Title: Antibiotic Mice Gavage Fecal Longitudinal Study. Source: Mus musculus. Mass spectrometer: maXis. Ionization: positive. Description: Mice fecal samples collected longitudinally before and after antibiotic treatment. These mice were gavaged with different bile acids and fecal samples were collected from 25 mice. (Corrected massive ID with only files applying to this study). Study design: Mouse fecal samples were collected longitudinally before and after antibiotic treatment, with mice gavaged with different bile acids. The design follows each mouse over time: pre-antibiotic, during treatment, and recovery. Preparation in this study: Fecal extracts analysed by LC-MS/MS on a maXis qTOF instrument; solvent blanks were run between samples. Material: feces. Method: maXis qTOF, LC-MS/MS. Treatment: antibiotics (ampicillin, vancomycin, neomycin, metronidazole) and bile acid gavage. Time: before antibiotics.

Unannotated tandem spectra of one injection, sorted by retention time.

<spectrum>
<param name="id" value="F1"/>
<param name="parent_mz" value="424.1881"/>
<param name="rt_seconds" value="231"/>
<x>107.0473 121.0672 124.0746 125.0785 136.0742 136.1106 137.0551 138.0918 143.0814 179.0909 180.0646 180.1020 181.1045 183.1425 185.0927 254.1034 256.1077 335.0527</x>
<ab>3 3 19 2 4 3 4 3 3 3 2 100 10 3 4 3 3 3</ab>
</spectrum>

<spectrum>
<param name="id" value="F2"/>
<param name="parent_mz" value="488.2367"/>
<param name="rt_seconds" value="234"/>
<x>108.0452 116.0679 120.0818 122.0581 130.0510 138.0552 158.0673 166.0273 166.0491 166.0843 167.0526 170.1174 204.1332 211.1287 217.1356 277.1562 295.1644 488.2419</x>
<ab>14 9 17 20 8 38 7 11 100 15 13 6 6 7 7 6 30 11</ab>
</spectrum>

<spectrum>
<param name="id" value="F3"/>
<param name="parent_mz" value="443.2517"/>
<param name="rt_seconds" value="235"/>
<x>107.0486 108.0485 110.0705 120.0808 130.1221 131.1265 136.0749 140.0744 149.0563 206.1173 207.1196 212.0973 225.0892 250.1398 277.1903 278.1709 295.1459 295.1994</x>
<ab>20 3 7 4 17 4 4 3 4 100 17 3 5 3 5 13 2 15</ab>
</spectrum>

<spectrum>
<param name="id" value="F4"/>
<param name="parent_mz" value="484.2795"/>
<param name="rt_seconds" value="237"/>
<x>107.0495 110.0707 114.0904 120.0806 145.1015 149.0599 156.0777 171.1488 173.1349 192.0612 195.1099 205.1434 206.1160 207.1193 277.1860 318.2165 319.2038 336.2302</x>
<ab>12 9 6 18 5 5 6 6 7 5 6 7 100 14 9 27 8 17</ab>
</spectrum>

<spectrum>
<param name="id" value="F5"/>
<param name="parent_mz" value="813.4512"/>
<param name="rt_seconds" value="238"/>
<x>212.0989 242.1121 243.1144 274.1890 313.1494 314.1510 489.2701 575.3269 576.3376 589.2966 592.3083 593.3168 610.3173 611.3134 723.3948 804.4423 810.8919 811.3814</x>
<ab>13 79 15 11 100 16 9 55 20 9 33 9 16 10 13 11 10 9</ab>
</spectrum>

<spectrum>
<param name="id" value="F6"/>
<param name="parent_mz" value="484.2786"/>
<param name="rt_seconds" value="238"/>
<x>107.0480 110.0737 114.0911 120.0783 171.1480 180.0965 199.1831 205.1324 206.1152 207.1183 248.1336 277.1887 311.1312 318.2167 319.2060 320.2113 336.2276 337.2245</x>
<ab>17 18 8 12 14 8 9 17 100 23 8 13 8 29 8 9 23 10</ab>
</spectrum>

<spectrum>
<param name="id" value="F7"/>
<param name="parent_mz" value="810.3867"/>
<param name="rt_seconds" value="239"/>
<x>185.1644 204.1361 242.1120 243.1172 285.1613 313.1472 341.1420 398.1662 469.2066 489.2646 568.2678 575.3255 576.3470 592.3029 610.3168 703.3780 723.4067 810.3972</x>
<ab>13 13 99 14 15 100 18 14 21 22 22 56 15 42 17 13 18 17</ab>
</spectrum>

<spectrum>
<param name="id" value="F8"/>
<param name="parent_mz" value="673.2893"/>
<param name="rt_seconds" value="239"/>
<x>120.0819 180.1033 343.1638 344.1046 344.1707 345.1761 346.1768 381.1131 468.2462 469.2531 470.2575 548.2058 549.2067 550.2090 673.2890</x>
<ab>2 3 37 2 100 19 4 3 5 21 7 29 5 4 69</ab>
</spectrum>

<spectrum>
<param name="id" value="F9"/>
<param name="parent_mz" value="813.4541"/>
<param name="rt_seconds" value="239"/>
<x>200.1041 212.1005 242.1120 243.1153 274.1822 313.1490 314.1520 341.1396 410.2037 489.2587 568.2748 575.3235 576.3378 592.3217 593.3021 610.3262 723.3928 804.4299</x>
<ab>11 11 82 23 15 100 37 13 11 22 18 41 14 16 11 22 18 13</ab>
</spectrum>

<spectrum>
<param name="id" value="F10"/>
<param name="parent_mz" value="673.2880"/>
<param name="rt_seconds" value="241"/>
<x>153.0874 177.0556 213.1182 267.1675 301.1523 343.1655 344.1740 345.1776 385.2079 397.2090 462.2664 463.2648 469.2524 470.2526 536.2326 548.2191 670.3463 673.2879</x>
<ab>10 22 10 13 11 29 67 17 13 9 17 8 16 15 22 14 8 100</ab>
</spectrum>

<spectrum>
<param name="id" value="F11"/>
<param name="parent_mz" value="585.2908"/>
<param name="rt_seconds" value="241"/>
<x>116.0681 120.0837 122.0617 126.0532 138.0525 166.0497 167.0498 170.1145 187.1144 189.1235 197.1242 208.0657 210.0718 263.1374 295.1614 296.1677 552.2391 585.2968</x>
<ab>9 8 12 10 17 100 10 9 7 7 8 8 7 13 19 7 8 20</ab>
</spectrum>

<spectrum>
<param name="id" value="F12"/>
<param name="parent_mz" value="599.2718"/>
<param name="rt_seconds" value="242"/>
<x>126.0205 136.0374 199.1466 208.0645 209.1311 213.1618 227.1411 227.1790 228.1442 241.1914 295.2389 319.2388 320.2458 337.2509 338.2537 462.2668 463.2675 464.2705</x>
<ab>23 15 17 27 12 13 23 15 9 8 12 23 10 78 31 100 50 15</ab>
</spectrum>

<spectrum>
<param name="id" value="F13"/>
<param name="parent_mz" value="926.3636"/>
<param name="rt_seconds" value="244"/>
<x>295.0928 337.2494 338.2570 462.2647 463.2684 464.2667 478.2583 480.2775 481.2793 482.2776 483.2798 496.2650 498.2848 499.2903 500.2828 514.2812 516.3043 596.2517</x>
<ab>4 8 3 100 30 8 7 57 17 6 2 3 59 16 4 4 3 4</ab>
</spectrum>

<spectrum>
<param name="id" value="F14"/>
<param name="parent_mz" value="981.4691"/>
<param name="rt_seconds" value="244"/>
<x>229.1520 369.1771 405.1986 452.2497 482.2625 489.3095 500.2740 518.2865 536.2974 567.3172 568.3170 597.3299 598.3262 615.3347 633.3429 634.3494 651.3585 652.3630</x>
<ab>12 15 10 9 18 9 18 17 13 27 9 45 18 21 29 14 100 43</ab>
</spectrum>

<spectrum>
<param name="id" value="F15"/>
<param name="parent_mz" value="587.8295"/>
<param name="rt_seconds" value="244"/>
<x>126.0549 143.1186 163.1093 166.0491 167.0517 187.1443 188.1472 215.1336 261.1479 263.1362 295.1653 329.1761 462.2618 558.2504 585.2892 586.0123 586.0486 586.2996</x>
<ab>6 6 7 23 6 100 6 15 7 9 8 11 8 6 19 7 8 14</ab>
</spectrum>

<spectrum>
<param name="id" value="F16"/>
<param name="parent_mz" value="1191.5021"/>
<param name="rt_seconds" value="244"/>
<x>462.2690 480.2189 480.2731 481.2776 498.2889 499.2862 514.2971 516.2975 651.3538 1013.5824 1014.5776 1015.5936 1031.6038 1032.5863 1093.5460 1111.5576 1112.5564 1114.5480</x>
<ab>52 9 51 15 100 51 12 17 23 25 12 10 23 16 11 27 12 10</ab>
</spectrum>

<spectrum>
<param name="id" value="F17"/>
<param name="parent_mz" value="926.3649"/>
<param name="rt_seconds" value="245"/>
<x>295.0973 337.2496 338.2457 462.2634 463.2693 464.2684 478.2604 479.2674 480.2756 481.2835 482.2755 498.2867 499.2942 500.2789 520.2720 596.2726 651.3524 652.3608</x>
<ab>4 10 5 100 25 6 5 3 62 14 6 67 21 5 4 3 4 3</ab>
</spectrum>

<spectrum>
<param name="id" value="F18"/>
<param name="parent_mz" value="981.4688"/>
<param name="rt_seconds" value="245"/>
<x>229.1479 405.1981 462.2690 463.2655 480.2772 498.2911 500.2801 518.2820 536.2925 567.3135 568.3242 597.3238 598.3244 615.3350 633.3503 634.3503 651.3605 652.3589</x>
<ab>9 8 29 12 12 18 20 10 8 29 10 38 16 14 28 15 100 28</ab>
</spectrum>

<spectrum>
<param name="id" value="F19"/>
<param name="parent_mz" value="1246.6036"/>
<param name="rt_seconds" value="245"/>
<x>308.1962 374.2486 462.2694 489.3004 498.2992 536.2957 567.3171 582.1657 597.3294 598.3187 615.3340 618.2343 633.3456 634.3596 651.3588 652.3599 653.3158 653.3706</x>
<ab>2 2 5 5 4 2 6 2 5 3 8 2 17 5 100 35 2 8</ab>
</spectrum>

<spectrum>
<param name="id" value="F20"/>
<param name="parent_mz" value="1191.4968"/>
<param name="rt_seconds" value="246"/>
<x>462.2675 463.2816 480.2738 481.2842 498.2180 498.2881 499.2937 500.2930 516.2996 517.2984 596.2587 651.3596 1013.5941 1014.5774 1031.5983 1111.5555 1112.5625 1191.5029</x>
<ab>40 17 81 19 8 100 38 13 36 14 9 11 13 13 14 16 9 11</ab>
</spectrum>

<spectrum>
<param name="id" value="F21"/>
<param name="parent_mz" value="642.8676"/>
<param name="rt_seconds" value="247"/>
<x>136.0764 197.1272 212.1027 215.1322 272.1667 279.0950 295.1404 296.1404 312.1928 313.1508 381.2129 382.2119 390.2089 408.2214 409.2090 426.2288 536.2193 542.2593</x>
<ab>18 17 100 21 17 21 41 15 13 65 15 13 32 72 36 41 23 21</ab>
</spectrum>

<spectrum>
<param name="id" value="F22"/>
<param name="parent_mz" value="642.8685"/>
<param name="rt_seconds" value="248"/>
<x>136.0750 184.1068 187.1463 195.0733 212.1027 213.1035 251.1088 272.1754 295.1392 312.1878 313.1485 381.2108 385.2581 390.2046 408.2228 409.2051 426.2343 462.2729</x>
<ab>19 23 19 17 57 19 14 16 100 14 37 16 13 30 61 23 18 19</ab>
</spectrum>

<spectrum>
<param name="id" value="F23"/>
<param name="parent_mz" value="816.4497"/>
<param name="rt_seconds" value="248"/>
<x>136.0750 169.1311 197.1292 229.1535 230.1599 265.1194 293.1111 296.1842 354.1647 392.1777 425.2711 426.2679 457.2238 462.2612 489.2346 498.2858 588.2957 760.3696</x>
<ab>14 16 15 100 13 11 43 18 12 25 50 12 9 12 19 10 26 8</ab>
</spectrum>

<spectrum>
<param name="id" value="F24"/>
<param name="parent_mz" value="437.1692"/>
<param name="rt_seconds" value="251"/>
<x>120.0783 131.0859 162.0566 191.0945 203.1458 213.1203 291.0737 306.0470 318.0533 348.0840 349.0632 350.0903 351.0512 366.0975 378.0962 379.1011 420.1503 421.1536</x>
<ab>4 4 4 5 4 4 7 9 7 10 17 6 4 7 100 29 10 6</ab>
</spectrum>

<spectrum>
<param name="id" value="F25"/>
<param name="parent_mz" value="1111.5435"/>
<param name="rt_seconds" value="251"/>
<x>284.0358 460.2633 462.2662 463.2713 480.2757 481.2776 482.2662 498.2850 499.2865 500.2687 516.2634 516.3002 517.2971 520.2763 596.2612 745.3094 1031.6113 1032.5736</x>
<ab>7 7 80 23 100 20 10 85 35 9 7 38 8 8 12 7 7 7</ab>
</spectrum>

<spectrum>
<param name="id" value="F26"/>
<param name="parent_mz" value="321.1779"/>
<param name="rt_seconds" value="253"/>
<x>106.0639 107.0825 108.0801 134.0596 136.0742 148.0732 149.0795 150.0853 194.0781 217.0848 218.0928 230.0928 242.0980 243.0905 256.0978 257.1071 258.1100 259.1167</x>
<ab>30 10 29 28 49 54 17 16 12 16 18 10 13 20 61 100 15 11</ab>
</spectrum>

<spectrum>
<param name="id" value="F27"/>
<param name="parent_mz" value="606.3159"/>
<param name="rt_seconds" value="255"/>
<x>120.0801 181.1013 206.1158 251.1369 263.1395 277.1890 278.1929 285.0698 295.1629 315.1904 343.1615 425.2634 440.2532 441.2459 442.2667 458.2614 459.2731 606.3214</x>
<ab>9 20 100 14 13 44 17 10 15 9 23 12 26 13 13 12 11 10</ab>
</spectrum>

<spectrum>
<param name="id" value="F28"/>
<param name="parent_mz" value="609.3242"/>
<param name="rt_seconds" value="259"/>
<x>204.0839 206.1173 207.1223 222.1059 263.1363 277.1856 298.1324 299.1493 343.1653 358.1455 359.1572 360.1541 361.1676 425.2585 462.2596 466.2231 467.2390 468.2432</x>
<ab>27 23 11 11 12 18 9 9 14 11 100 14 14 8 8 32 21 14</ab>
</spectrum>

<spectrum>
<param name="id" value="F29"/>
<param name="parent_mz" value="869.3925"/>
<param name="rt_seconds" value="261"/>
<x>85.0301 111.0778 129.1030 201.0556 267.1621 303.1581 309.0744 323.0895 337.2515 425.1733 453.2937 462.2641 472.2369 494.2405 520.2622 575.2376 603.2314 604.2396</x>
<ab>8 9 9 9 20 10 26 11 9 19 8 12 20 10 11 31 100 51</ab>
</spectrum>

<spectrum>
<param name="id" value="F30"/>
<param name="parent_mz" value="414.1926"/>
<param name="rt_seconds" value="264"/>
<x>107.0817 108.0160 110.0743 119.0852 120.0798 126.0194 130.0646 135.0789 139.1105 151.0753 152.0792 163.0711 191.1042 220.0994 231.1400 240.1516 241.1682 264.1273</x>
<ab>8 5 10 5 6 7 6 7 7 100 10 8 13 6 5 7 5 6</ab>
</spectrum>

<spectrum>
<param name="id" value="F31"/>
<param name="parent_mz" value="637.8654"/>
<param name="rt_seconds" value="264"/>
<x>86.0970 136.0745 171.1486 180.1008 185.1652 186.1234 199.1445 199.1781 213.1585 227.1734 228.1742 285.1541 326.2440 327.2449 345.1436 349.1339 383.1100 425.3126</x>
<ab>7 5 12 6 11 8 10 50 8 100 13 10 42 8 8 7 7 13</ab>
</spectrum>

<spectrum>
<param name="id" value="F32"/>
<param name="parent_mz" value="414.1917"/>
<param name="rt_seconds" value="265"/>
<x>79.0580 109.0652 121.0993 123.0832 126.0235 144.0810 149.1147 151.0748 152.0780 159.0920 163.0764 177.0901 183.1197 189.0896 191.1069 196.1319 264.1323 267.1241</x>
<ab>5 5 4 11 12 5 5 100 10 5 7 6 4 5 11 4 5 4</ab>
</spectrum>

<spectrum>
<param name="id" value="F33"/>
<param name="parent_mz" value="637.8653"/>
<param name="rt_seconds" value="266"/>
<x>171.1483 199.1420 199.1797 200.1843 227.1431 227.1749 228.1744 286.1617 312.2202 326.2395 327.1899 327.2469 345.1459 349.1407 362.2092 377.1322 425.3065 520.3053</x>
<ab>7 16 60 15 6 100 10 7 7 55 6 13 10 7 6 6 11 7</ab>
</spectrum>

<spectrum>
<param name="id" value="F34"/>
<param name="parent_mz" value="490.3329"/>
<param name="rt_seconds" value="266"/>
<x>116.0674 120.0783 136.0739 147.1149 177.0470 185.1658 201.1252 213.1582 233.1573 237.1562 261.1591 262.1155 275.1962 279.1661 339.1763 369.1898 425.2613 490.3328</x>
<ab>11 10 20 16 10 26 10 47 18 12 20 12 10 20 9 15 10 100</ab>
</spectrum>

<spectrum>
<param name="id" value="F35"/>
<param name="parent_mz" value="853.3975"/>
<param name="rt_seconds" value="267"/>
<x>267.1668 315.1278 323.0888 324.0922 353.2447 371.2537 422.1541 439.1852 440.1801 559.2418 587.2330 588.2376 589.2485 590.2506 617.2476 618.2483 619.2535 853.3909</x>
<ab>12 20 99 16 11 25 16 74 12 15 100 39 25 9 98 40 10 21</ab>
</spectrum>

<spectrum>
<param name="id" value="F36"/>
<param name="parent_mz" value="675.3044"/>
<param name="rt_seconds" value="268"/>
<x>159.0870 180.0708 180.1001 181.1034 183.1096 202.0756 244.1651 263.1385 349.1989 382.9755 383.0683 383.1236 384.1285 385.1329 406.2007 468.2434 470.2634 543.2977</x>
<ab>5 7 88 6 5 6 5 10 7 5 11 100 22 5 4 4 12 6</ab>
</spectrum>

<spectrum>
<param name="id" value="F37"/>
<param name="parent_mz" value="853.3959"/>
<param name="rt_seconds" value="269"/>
<x>315.1301 323.0900 324.0932 353.2489 354.2507 371.2560 372.2574 389.2698 422.1559 439.1858 440.1879 463.1776 587.2330 588.2420 589.2498 617.2441 618.2394 853.3925</x>
<ab>25 79 13 32 12 44 23 22 19 46 22 17 100 37 25 71 24 16</ab>
</spectrum>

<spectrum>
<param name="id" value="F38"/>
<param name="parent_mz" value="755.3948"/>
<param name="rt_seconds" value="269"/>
<x>157.1038 159.0920 159.1169 211.1270 229.1532 253.0813 271.1659 335.2323 343.2634 344.2671 353.2447 354.2494 371.2530 372.2579 378.1477 389.2622 390.2627 464.2865</x>
<ab>5 5 8 5 6 10 5 18 8 6 64 14 100 38 10 28 12 5</ab>
</spectrum>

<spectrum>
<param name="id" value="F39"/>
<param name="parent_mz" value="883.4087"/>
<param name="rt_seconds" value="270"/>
<x>169.0971 267.1683 315.1318 323.0889 324.0924 422.1566 437.1654 439.1833 440.1858 493.1974 494.2011 589.2504 590.2528 615.2284 617.2455 618.2484 619.2494 883.4066</x>
<ab>4 6 10 33 7 9 4 27 10 14 4 18 5 12 100 32 7 7</ab>
</spectrum>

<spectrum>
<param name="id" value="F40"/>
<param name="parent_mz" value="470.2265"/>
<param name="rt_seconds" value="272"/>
<x>107.0877 110.0719 117.0691 121.1041 137.0919 147.1140 156.0758 157.0989 159.1068 161.0931 166.0527 180.1006 199.1396 227.1121 228.0412 345.1423 346.1416 468.3065</x>
<ab>13 9 5 6 6 9 14 10 6 5 10 9 6 5 8 100 17 5</ab>
</spectrum>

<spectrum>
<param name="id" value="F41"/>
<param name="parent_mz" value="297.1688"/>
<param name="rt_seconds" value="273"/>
<x>107.0483 110.0589 124.0746 125.0820 126.0929 136.0745 164.0679 180.1013 211.1225 212.1284 225.1351 268.1259 269.1276 270.1289 271.1414 272.1406 285.1575 286.1606</x>
<ab>15 22 55 26 11 43 37 12 28 29 16 10 14 19 28 11 100 21</ab>
</spectrum>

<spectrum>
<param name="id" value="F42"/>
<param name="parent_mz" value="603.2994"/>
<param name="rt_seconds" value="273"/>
<x>116.0691 120.0805 182.0809 200.0896 227.0992 228.0897 246.1173 251.1439 263.1373 267.1661 269.1484 279.1286 295.1640 296.1619 299.1361 313.1737 314.1816 341.1667</x>
<ab>29 23 6 31 23 18 6 7 11 6 6 6 6 7 9 100 11 33</ab>
</spectrum>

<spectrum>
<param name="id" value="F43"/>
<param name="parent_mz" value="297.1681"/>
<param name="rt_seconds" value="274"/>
<x>96.0799 110.0591 124.0745 125.0825 126.0917 136.0748 164.0695 165.0741 180.1016 211.1200 212.1293 225.1390 270.1368 271.1393 283.1413 284.1450 285.1564 286.1585</x>
<ab>20 63 100 42 14 38 68 12 18 40 16 28 17 27 20 12 99 28</ab>
</spectrum>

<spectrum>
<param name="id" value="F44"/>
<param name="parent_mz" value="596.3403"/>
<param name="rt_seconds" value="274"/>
<x>343.1618 344.1686 345.1722 346.1741 468.2448 469.2509 470.2572 471.2621 593.3279 594.3315</x>
<ab>42 100 36 5 17 19 11 3 20 16</ab>
</spectrum>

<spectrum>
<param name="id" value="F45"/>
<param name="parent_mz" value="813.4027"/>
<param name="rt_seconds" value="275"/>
<x>147.0441 205.0862 220.1348 221.1354 237.1597 341.0937 392.2047 429.2029 453.1940 462.2674 469.2477 482.2426 577.2538 578.2642 648.3276 649.3386 673.3477 813.3983</x>
<ab>10 14 34 14 100 13 9 16 12 12 11 11 46 15 20 11 22 66</ab>
</spectrum>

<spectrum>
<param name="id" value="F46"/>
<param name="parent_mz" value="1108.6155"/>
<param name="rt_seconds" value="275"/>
<x>265.1512 267.1726 301.1098 343.1608 441.1914 591.2067 591.3145 592.3171 593.3284 594.3275 595.2621 595.3372 596.3344 617.2355 633.2755 649.2831 650.2711 799.3369</x>
<ab>10 6 3 3 4 4 89 39 100 30 9 10 3 3 3 5 3 6</ab>
</spectrum>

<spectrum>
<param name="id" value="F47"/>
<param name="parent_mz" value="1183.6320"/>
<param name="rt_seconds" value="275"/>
<x>252.1801 402.1172 498.2773 499.2951 589.2905 591.1749 591.3129 592.3161 593.3336 594.3327 595.3325 617.3306 1157.2653</x>
<ab>2 3 2 2 2 2 100 32 32 9 3 2 2</ab>
</spectrum>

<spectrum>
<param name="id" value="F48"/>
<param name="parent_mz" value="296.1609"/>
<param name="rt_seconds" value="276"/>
<x>106.0644 110.0583 124.0748 125.0826 126.0906 136.0753 164.0690 180.1008 211.1222 212.1262 225.1331 269.1245 270.1311 271.1428 283.1413 284.1478 285.1575 286.1568</x>
<ab>11 29 100 44 18 39 37 9 29 18 11 10 19 17 19 9 98 15</ab>
</spectrum>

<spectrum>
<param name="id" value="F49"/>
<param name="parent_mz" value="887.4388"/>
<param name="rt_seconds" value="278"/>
<x>250.1451 267.1677 268.1747 360.1572 389.2436 398.3161 443.2143 589.2608 593.2631 617.2532 621.2767 622.2902 691.3583 692.3477 693.3564 709.3809 733.3896 887.4424</x>
<ab>39 100 21 9 8 11 14 8 10 10 10 9 8 17 11 8 10 70</ab>
</spectrum>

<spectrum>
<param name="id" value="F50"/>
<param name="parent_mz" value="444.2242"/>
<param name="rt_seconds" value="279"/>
<x>118.0889 131.0868 135.1172 137.0593 138.0633 147.1165 177.0564 177.1236 187.1081 228.0461 243.2068 244.2131 250.1419 251.1443 267.1677 271.2069 289.2193 290.1423</x>
<ab>9 9 17 100 16 9 13 9 8 11 56 12 10 13 22 11 13 9</ab>
</spectrum>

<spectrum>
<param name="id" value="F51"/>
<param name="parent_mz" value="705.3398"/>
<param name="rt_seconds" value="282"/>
<x>126.0219 162.0527 180.1007 181.1151 190.0486 191.0529 208.0583 209.0619 213.1631 285.0823 337.2501 355.2592 410.1713 411.1775 412.1863 462.2746 463.2698 480.2764</x>
<ab>16 33 22 6 28 11 100 13 5 6 8 10 20 13 5 16 5 10</ab>
</spectrum>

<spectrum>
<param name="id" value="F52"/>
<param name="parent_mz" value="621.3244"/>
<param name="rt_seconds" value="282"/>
<x>125.9930 329.9490 331.9513 373.1693 393.9696 413.9712 415.9696 455.9872 457.9792 464.2182 465.2181 475.9896 477.9896 478.9739 540.0011 541.0060 558.0117 559.0194</x>
<ab>8 8 18 21 22 17 20 28 8 13 11 24 38 8 100 19 36 8</ab>
</spectrum>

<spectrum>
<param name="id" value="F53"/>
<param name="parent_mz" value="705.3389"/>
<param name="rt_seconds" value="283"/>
<x>126.0175 162.0532 163.0565 180.0987 181.1006 190.0467 208.0582 209.0627 210.0635 287.1039 333.1518 337.2509 355.2605 373.2714 398.1575 410.1674 462.2688 480.2764</x>
<ab>8 37 10 25 10 29 100 16 9 9 7 8 9 7 7 11 11 8</ab>
</spectrum>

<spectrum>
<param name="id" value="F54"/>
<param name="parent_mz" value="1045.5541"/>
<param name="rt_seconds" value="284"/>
<x>207.0692 233.1334 261.1225 295.1684 360.1877 374.2080 375.2054 378.1939 397.3091 463.2722 491.2841 555.2065 555.2805 556.2154 556.2797 557.2821 864.4841 1045.5581</x>
<ab>12 8 21 11 23 10 9 11 9 11 19 10 100 8 44 10 12 28</ab>
</spectrum>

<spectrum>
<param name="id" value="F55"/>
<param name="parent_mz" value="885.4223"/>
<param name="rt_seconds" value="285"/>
<x>177.0543 187.0744 250.1410 267.1693 268.1722 269.1801 293.1466 303.1608 325.1037 353.0984 358.2690 359.1662 373.2698 374.2702 619.2603 620.2661 621.2761 885.4340</x>
<ab>4 4 17 100 13 5 8 6 7 18 4 4 4 4 74 22 4 13</ab>
</spectrum>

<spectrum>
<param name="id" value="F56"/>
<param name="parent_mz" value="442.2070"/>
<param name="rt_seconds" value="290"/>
<x>115.0855 137.0592 138.0616 151.0733 177.0488 179.0679 225.1606 231.1149 250.1393 267.1684 308.0667 309.0699 333.2148 351.0864 352.0867 422.1533 439.1795 440.1795</x>
<ab>5 100 7 8 4 5 4 4 17 7 10 6 4 14 5 8 7 4</ab>
</spectrum>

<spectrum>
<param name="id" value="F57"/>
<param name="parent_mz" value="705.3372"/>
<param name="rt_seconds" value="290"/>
<x>126.0229 159.1123 162.0561 163.0568 180.1014 190.0491 200.1378 201.1374 208.0578 209.0763 273.1517 287.1696 343.2302 382.1975 462.2638 463.2649 480.2738 481.2761</x>
<ab>13 6 27 8 11 55 10 6 100 9 6 7 8 6 11 16 9 9</ab>
</spectrum>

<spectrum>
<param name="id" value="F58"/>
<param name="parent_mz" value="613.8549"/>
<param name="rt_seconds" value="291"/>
<x>177.0519 178.0590 180.0979 217.0791 232.1397 245.0737 298.1052 316.1134 317.1172 341.2079 345.2235 387.1881 429.1893 439.1884 440.1782 458.3026 528.2568 571.3958</x>
<ab>96 11 33 25 40 68 11 100 12 11 15 14 47 58 15 12 14 11</ab>
</spectrum>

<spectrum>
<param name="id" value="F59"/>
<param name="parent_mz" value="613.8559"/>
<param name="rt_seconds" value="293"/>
<x>177.0530 180.0998 217.0814 232.1385 245.0759 246.0762 303.1628 316.1110 317.1143 345.2170 359.1886 387.1888 429.1952 439.1827 458.3010 500.2729 528.2609 571.3881</x>
<ab>44 57 19 26 51 13 10 100 15 13 15 21 36 22 23 11 21 17</ab>
</spectrum>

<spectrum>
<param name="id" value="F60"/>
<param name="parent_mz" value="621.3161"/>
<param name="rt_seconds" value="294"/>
<x>124.0396 125.9903 126.0204 177.0539 289.1515 331.9520 373.9588 393.9708 413.9770 415.9715 455.9859 475.9914 477.9856 478.2873 496.3001 540.0043 541.0007 558.0192</x>
<ab>57 6 7 6 7 7 8 16 22 18 16 22 48 9 6 100 10 35</ab>
</spectrum>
